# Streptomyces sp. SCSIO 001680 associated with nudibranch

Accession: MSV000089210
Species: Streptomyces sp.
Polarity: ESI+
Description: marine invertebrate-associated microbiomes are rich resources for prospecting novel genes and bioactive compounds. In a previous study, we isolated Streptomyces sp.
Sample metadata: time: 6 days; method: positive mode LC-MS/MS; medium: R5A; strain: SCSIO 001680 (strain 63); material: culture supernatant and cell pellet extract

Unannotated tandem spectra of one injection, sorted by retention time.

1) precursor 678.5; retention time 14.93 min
71.2: 5
81.2: 10
83.2: 8
85.2: 8
95.2: 20
97.2: 8
109.2: 14
111.2: 6
123.2: 9
137.2: 6
268.3: 8
299.3: 5
537.5: 100
538.5: 38
678.5: 25

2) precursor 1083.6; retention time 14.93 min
1003.6: 6
1021.6: 92
1039.6: 15
1065.6: 5
1083.6: 100

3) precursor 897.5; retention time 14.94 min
85.2: 31
97.1: 45
109.1: 27
111.2: 27
123.1: 54
129.2: 73
137.1: 82
139.1: 48
179.2: 66
183.1: 23
263.2: 95
281.2: 26
331.2: 100
363.2: 56
375.2: 36
391.3: 40
407.2: 82
409.3: 24
439.2: 22
689.4: 24
751.4: 31
897.5: 52

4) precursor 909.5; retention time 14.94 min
847.5: 100
865.5: 16
909.5: 48

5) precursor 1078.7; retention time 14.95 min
97.1: 5
123.1: 7
129.2: 17
137.1: 11
139.1: 8
179.2: 13
235.2: 8
245.2: 5
263.2: 90
281.2: 7
313.2: 5
331.2: 64
337.2: 6
363.2: 15
375.2: 9
391.3: 5
407.2: 6
593.3: 8
625.4: 6
1016.6: 23
1021.6: 44
1078.6: 100

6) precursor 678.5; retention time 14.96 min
71.2: 5
81.2: 10
83.2: 8
85.2: 8
95.2: 18
97.2: 8
109.2: 14
111.2: 6
123.2: 9
137.2: 6
268.3: 8
299.3: 4
313.3: 4
537.5: 100
538.5: 38
678.5: 23

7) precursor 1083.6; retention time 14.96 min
1003.6: 6
1021.6: 89
1039.6: 15
1065.6: 4
1083.6: 100

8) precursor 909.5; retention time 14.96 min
847.5: 100
865.5: 16
909.5: 48

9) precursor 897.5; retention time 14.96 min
85.2: 35
97.1: 42
109.1: 30
123.1: 51
129.2: 72
137.1: 90
139.1: 47
153.1: 25
179.2: 72
183.1: 26
263.2: 99
281.2: 30
331.2: 100
363.2: 59
375.2: 45
391.3: 50
407.2: 87
409.3: 30
439.2: 26
689.4: 27
751.4: 27
897.5: 58

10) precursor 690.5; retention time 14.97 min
81.2: 13
95.2: 21
109.2: 14
111.2: 8
123.2: 10
135.2: 9
137.2: 7
179.2: 5
263.2: 10
299.3: 6
549.5: 100
690.5: 33

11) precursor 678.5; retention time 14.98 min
71.2: 5
81.2: 9
83.2: 8
85.2: 8
95.2: 18
97.2: 8
109.2: 13
111.2: 5
123.2: 9
137.2: 6
268.3: 8
299.3: 4
537.5: 100
538.5: 38
678.5: 23

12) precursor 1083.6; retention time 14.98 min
1003.6: 5
1021.6: 89
1039.6: 14
1065.6: 5
1083.6: 100
